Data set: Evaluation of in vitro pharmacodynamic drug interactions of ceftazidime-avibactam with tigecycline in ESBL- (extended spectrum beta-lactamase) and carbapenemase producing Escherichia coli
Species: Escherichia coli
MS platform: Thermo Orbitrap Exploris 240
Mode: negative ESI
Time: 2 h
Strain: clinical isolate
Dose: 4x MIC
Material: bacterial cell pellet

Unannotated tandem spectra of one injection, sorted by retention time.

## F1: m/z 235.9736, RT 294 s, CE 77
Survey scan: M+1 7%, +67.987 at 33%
strong (>30%): 59.014
medium (5-30%): 192.116 134.871 128.961

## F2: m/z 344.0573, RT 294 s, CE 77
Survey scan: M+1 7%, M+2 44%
strong (>30%): 170.092 153.065
medium (5-30%): 151.046 115.544 97.486 89.608 62.682

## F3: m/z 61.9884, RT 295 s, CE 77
strong (>30%): 61.988
medium (5-30%): 45.994

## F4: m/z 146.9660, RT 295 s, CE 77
strong (>30%): 61.988
weak (<5%): 45.994

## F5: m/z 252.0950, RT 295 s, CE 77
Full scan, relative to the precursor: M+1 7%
strong (>30%): 170.092 153.065
medium (5-30%): 223.873 76.979 72.009

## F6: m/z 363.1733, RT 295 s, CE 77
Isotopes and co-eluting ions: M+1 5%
strong (>30%): 170.092 153.065
medium (5-30%): 72.009

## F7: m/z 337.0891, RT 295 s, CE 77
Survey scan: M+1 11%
strong (>30%): 150.043 61.988
medium (5-30%): 73.289 71.743 59.014 58.696

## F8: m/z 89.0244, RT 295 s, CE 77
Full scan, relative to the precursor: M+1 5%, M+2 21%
strong (>30%): 89.024 43.019

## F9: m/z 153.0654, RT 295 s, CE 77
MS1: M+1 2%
strong (>30%): 153.066 109.076
medium (5-30%): 78.436 50.308 50.242

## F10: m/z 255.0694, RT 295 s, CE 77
strong (>30%): 61.988

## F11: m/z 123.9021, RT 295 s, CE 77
strong (>30%): 123.902
weak (<5%): 84.356 77.581 59.862

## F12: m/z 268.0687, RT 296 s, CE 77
strong (>30%): 226.156 170.093 153.066
medium (5-30%): 79.873
